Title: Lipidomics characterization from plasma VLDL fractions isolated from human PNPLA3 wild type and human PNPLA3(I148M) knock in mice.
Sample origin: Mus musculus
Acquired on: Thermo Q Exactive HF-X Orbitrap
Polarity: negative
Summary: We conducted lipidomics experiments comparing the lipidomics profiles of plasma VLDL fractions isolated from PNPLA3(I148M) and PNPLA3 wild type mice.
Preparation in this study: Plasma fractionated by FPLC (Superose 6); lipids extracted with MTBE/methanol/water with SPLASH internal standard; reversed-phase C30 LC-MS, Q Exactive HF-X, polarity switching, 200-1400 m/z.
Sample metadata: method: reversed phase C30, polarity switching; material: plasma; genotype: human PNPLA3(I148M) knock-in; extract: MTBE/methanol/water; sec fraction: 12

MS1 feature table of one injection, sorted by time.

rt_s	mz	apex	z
748	249.1158	8.2e4	-
748	287.0984	8.0e4	-
749	212.9647	5.3e4	-
750	425.4002	6.9e4	-
750	227.0279	5.5e4	-
751	446.9062	1.9e5	-
751	362.9414	8.4e4	-
752	304.9143	1.2e5	-
752	353.9546	7.9e4	-
752	399.9600	5.4e4	-
753	371.9018	5.9e4	-
754	756.9454	9.0e4	-
754	355.0870	4.8e4	-
755	550.8804	9.1e4	-
756	248.8266	8.8e4	-
757	582.8818	7.0e4	-
757	415.9250	6.1e4	-
757	397.3688	5.3e4	-
758	337.9063	1.7e5	-
758	236.9295	1.3e5	-
758	249.1162	9.9e4	-
758	362.8760	7.7e4	-
759	224.9412	1.4e5	-
759	384.9483	9.8e4	-
759	212.9649	4.7e4	-
760	249.9637	1.2e5	-
762	372.1273	7.4e4	-
762	616.8694	6.1e4	-
763	294.9537	1.0e5	-
763	245.9889	7.1e4	-
763	439.4158	5.8e4	-
764	552.9424	8.1e4	-
764	237.0756	7.8e4	-
764	278.1110	6.7e4	-
764	411.3848	4.7e4	-
765	649.5528	1.4e5	-
765	376.0675	6.2e4	-
766	358.8991	1.8e5	-
766	257.9393	1.7e5	-
766	248.9324	1.3e5	-
766	248.7299	1.2e5	-
766	314.9095	9.1e4	-
766	249.2139	8.7e4	-
766	219.0983	7.4e4	-
766	640.8100	7.1e4	-
766	212.9649	6.5e4	-
766	756.9447	5.4e4	-
767	250.1602	1.0e5	-
767	248.8264	9.1e4	-
769	249.9638	1.0e5	-
769	249.1185	9.7e4	-
769	610.8432	7.3e4	-
769	229.1080	5.8e4	-
770	814.6009	6.5e4	-
770	301.1151	5.1e4	-
771	650.5569	8.7e4	-
771	200.9190	6.7e4	-
771	634.8820	4.8e4	-
771	514.8938	1.0e5	-
771	325.1844	8.0e4	-
771	590.8973	6.5e4	-
773	355.0874	6.8e4	-
773	303.9142	5.6e4	-
773	840.9458	4.9e4	-
774	353.9546	1.1e5	-
774	285.9089	5.9e4	-
775	287.0694	7.2e4	-
775	500.9066	6.7e4	-
775	425.4001	6.2e4	-
775	399.9602	5.8e4	-
775	411.3843	5.1e4	-
776	350.8673	1.6e5	-
776	540.9242	6.0e4	-
776	393.9432	4.8e4	-
777	762.6028	6.8e4	-
777	228.9052	5.6e4	-
778	219.0983	6.1e4	-
778	397.3688	5.3e4	-
778	372.1269	8.6e4	-
778	249.1154	7.2e4	-
778	467.9483	6.7e4	-
781	248.8300	1.2e5	-
781	253.1447	7.5e4	-
782	250.9804	1.0e5	-
782	262.9895	6.4e4	-
782	303.9142	6.0e4	-
784	425.4001	6.6e4	-
785	249.0234	1.8e5	-
785	339.9045	8.6e4	-
785	621.8670	7.7e4	-
785	294.9539	8.4e4	-
785	701.5851	7.2e4	-
787	249.1205	9.2e4	-
788	249.9638	1.3e5	-
788	249.1175	1.1e5	-
788	344.0909	1.1e5	-
788	414.1247	1.0e5	-
788	411.3850	7.9e4	-
788	357.1526	6.9e4	-
788	600.9186	6.8e4	-
